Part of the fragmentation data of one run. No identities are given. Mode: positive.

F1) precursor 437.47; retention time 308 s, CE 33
MINOR: 377.27. MODERATE: 209.18 304.35 407.34 419.00. MAJOR: 303.24.

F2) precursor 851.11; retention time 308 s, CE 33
MAJOR: 437.39.

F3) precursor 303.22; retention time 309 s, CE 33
MINOR: 121.11 175.21 201.26 205.19. MODERATE: 161.14 163.18 181.06 227.14 229.20 243.14 245.25 257.37 267.33. MAJOR: 285.26.

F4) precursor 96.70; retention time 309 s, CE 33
MAJOR: 95.83 96.95.

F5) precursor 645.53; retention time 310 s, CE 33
MODERATE: 484.40. MAJOR: 483.36.

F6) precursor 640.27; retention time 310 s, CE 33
MODERATE: 253.04 340.81 355.04 478.21. MAJOR: 442.58 443.28.

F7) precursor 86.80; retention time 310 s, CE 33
MODERATE: 86.01. MAJOR: 86.88.

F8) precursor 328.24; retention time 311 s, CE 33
MINOR: 310.33. MODERATE: 171.13 235.18 239.31 257.22 309.44 311.29. MAJOR: 155.09 172.93 275.31 293.20.

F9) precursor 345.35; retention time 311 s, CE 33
MINOR: 176.99 291.44. MODERATE: 247.29 303.10 309.25 326.46 328.28. MAJOR: 327.33.

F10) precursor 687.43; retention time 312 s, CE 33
MINOR: 381.32 395.31. MAJOR: 483.32 484.41.

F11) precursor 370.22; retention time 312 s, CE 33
MINOR: 323.32 339.40 352.23 353.33. MODERATE: 161.09 195.01 285.35 302.59 321.23 331.32 334.42 337.44 338.23 351.11. MAJOR: 197.06 303.30 333.44.

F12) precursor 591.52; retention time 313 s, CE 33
MINOR: 285.37 298.30 547.62. MODERATE: 165.11 179.16 205.13 261.22 302.37 403.30 430.45 455.37 519.39 538.26 553.74 554.74 559.72 572.13. MAJOR: 428.59 429.54.

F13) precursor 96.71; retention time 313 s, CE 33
MAJOR: 95.90 96.90.

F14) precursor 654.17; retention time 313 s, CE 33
MINOR: 492.09. MODERATE: 253.09 354.84 456.32. MAJOR: 457.03.

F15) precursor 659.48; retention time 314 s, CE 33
MODERATE: 395.28. MAJOR: 497.45 498.43.

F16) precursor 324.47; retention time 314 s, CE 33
MINOR: 128.06 207.32 235.28 258.28 304.29. MODERATE: 112.89 220.27 221.27 239.39 243.40 244.26 261.22 262.21 278.34 280.34 286.46 307.40. MAJOR: 99.89 287.40 288.38 305.54 306.28.

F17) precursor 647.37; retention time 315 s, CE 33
MAJOR: 323.38 324.38.

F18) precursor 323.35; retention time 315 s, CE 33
MINOR: 207.36 235.33 258.35 259.30 260.39 277.36. MODERATE: 112.98 220.31 221.19 243.32 244.30 261.38 262.35 280.31 286.43 304.36. MAJOR: 99.89 287.35 288.33 305.52 306.40.

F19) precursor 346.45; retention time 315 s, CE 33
MODERATE: 172.23 186.26 233.24 241.13 263.45 273.15 274.25 283.12 293.21 303.45 304.69 309.43 310.34 314.48 346.58. MAJOR: 199.10 261.30 301.22 311.36 327.23 328.33 329.13.

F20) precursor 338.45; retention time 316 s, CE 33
MINOR: 135.05 163.15 170.14 184.15 198.25 282.41. MODERATE: 149.15 226.28 240.30 254.31 268.25 304.45 322.32. MAJOR: 303.43 321.28.

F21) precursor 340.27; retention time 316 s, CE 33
MINOR: 221.07 229.38. MODERATE: 177.20 203.09 243.13 269.30 305.31 321.61. MAJOR: 261.15 287.20 304.40 322.28.

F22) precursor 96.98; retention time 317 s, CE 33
MINOR: 55.00. MAJOR: 96.81.

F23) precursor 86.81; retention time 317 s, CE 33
MODERATE: 85.90. MAJOR: 86.87.

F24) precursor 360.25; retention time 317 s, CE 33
MODERATE: 163.06 341.83. MAJOR: 343.02.

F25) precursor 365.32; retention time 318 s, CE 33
MODERATE: 244.23 319.35 329.07 333.30 347.36. MAJOR: 243.20.

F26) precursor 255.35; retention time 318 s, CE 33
MODERATE: 131.06 156.00. MAJOR: 130.01.

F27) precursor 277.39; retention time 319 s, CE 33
MODERATE: 92.88 94.96 106.97 147.09 159.14 161.13 167.08 177.03 181.05 207.22 213.14 231.30 233.27. MAJOR: 121.03 135.07 149.09 163.05 195.17 221.09 235.33 241.25 259.13.

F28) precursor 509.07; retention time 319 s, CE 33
MODERATE: 203.16 259.18 347.35 471.90. MAJOR: 255.33.

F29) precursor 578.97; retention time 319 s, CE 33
MAJOR: 301.27.

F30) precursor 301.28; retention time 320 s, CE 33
MODERATE: 170.95 283.36. MAJOR: 245.13 246.27.

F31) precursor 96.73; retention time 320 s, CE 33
MAJOR: 95.91 97.03.

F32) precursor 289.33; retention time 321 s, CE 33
MINOR: 245.36. MODERATE: 215.35 231.20. MAJOR: 271.32.

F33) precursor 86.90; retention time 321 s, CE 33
MINOR: 54.97 59.03 68.91 69.94. MAJOR: 86.85.

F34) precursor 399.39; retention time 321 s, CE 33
MODERATE: 300.28. MAJOR: 199.07 299.14.

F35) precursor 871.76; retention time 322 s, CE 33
MODERATE: 534.44. MAJOR: 533.42 592.69 593.56 594.54.

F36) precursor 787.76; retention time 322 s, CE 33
MINOR: 417.47 597.50 651.73. MODERATE: 670.52 710.74 740.47 751.50 754.17 755.81 768.37 770.76. MAJOR: 769.70.

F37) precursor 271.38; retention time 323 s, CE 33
MODERATE: 95.01 108.98 118.97 121.02 123.08 133.03 243.27 253.17. MAJOR: 135.08 147.11 149.11 159.05 161.04 162.98 173.14 175.10 177.19 187.19 189.18 201.12 215.18 229.16.

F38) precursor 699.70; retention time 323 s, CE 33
MODERATE: 365.27. MAJOR: 537.58 538.54.

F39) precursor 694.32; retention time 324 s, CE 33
MINOR: 663.71. MODERATE: 243.15 261.40 335.41 513.72 658.99 676.81. MAJOR: 353.37 497.37 515.12 659.63.

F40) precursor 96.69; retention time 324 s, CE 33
MINOR: 55.07. MAJOR: 96.98.

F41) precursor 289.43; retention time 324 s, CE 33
MINOR: 161.14. MODERATE: 133.05 135.05 201.05 215.24 245.22. MAJOR: 231.24 271.31.

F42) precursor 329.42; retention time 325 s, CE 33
MODERATE: 312.32. MAJOR: 311.21.

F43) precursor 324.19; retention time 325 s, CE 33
MINOR: 217.17 295.47 308.56. MODERATE: 100.00 207.28 215.22 220.21 221.23 258.10 261.44 277.36 280.22 286.28 287.41 288.41 291.27 304.70 307.33. MAJOR: 271.29 289.31 305.40 306.41.

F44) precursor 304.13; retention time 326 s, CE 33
MAJOR: 199.13 286.88.

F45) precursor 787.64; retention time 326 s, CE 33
MINOR: 491.66. MODERATE: 493.63 532.67 704.93 710.68 753.81. MAJOR: 769.85.

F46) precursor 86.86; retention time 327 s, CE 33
MAJOR: 86.91.

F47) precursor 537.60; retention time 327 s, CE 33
MINOR: 217.35 487.35. MODERATE: 204.22 281.25 282.35 357.42 358.28 376.39 481.81 503.19 504.26 505.29 506.65 517.43 519.64 521.16. MAJOR: 184.95 203.10 259.23 375.41 518.88 520.30.

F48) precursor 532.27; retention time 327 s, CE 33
MINOR: 461.51. MODERATE: 243.35 261.31 335.32 514.75 515.49. MAJOR: 353.32 497.37.

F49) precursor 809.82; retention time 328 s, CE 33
MODERATE: 626.88. MAJOR: 750.81 751.84.

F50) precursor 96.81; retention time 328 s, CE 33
MAJOR: 95.90 97.00.

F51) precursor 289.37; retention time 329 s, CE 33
MINOR: 133.06 179.10 201.25 233.22. MODERATE: 135.10 161.10 215.24 245.29. MAJOR: 231.30 271.36.

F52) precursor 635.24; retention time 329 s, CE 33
MAJOR: 329.32.

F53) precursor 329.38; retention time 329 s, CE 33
MODERATE: 282.25 296.65 312.34. MAJOR: 311.28.

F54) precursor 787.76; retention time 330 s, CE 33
MODERATE: 710.51 770.81. MAJOR: 769.77.

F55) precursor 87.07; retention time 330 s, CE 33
MINOR: 54.93 56.99 58.99 69.05. MAJOR: 86.84.

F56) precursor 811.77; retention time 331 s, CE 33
MODERATE: 626.78 752.71. MAJOR: 750.77 751.72.

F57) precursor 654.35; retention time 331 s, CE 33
MAJOR: 637.46.

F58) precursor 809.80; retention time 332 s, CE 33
MODERATE: 626.72. MAJOR: 750.69 751.84.

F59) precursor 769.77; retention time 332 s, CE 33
MODERATE: 492.40 520.51. MAJOR: 491.42 519.53.

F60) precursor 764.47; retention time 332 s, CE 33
MINOR: 335.55 729.70. MODERATE: 567.70. MAJOR: 585.74.

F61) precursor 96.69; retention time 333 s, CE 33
MODERATE: 96.94. MAJOR: 95.86.

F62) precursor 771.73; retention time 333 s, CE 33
MODERATE: 493.46 520.45. MAJOR: 491.45 492.44 519.38.

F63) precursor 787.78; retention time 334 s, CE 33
MINOR: 586.79 710.61. MODERATE: 607.86 771.00. MAJOR: 769.68.

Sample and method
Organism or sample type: Nicotiana tabacum
Method: LC-MS positive ion mode, Thermo LTQ
Strain: White Burley
Material: leaf
Dataset: M-CMV infected Nicotiana tabacum
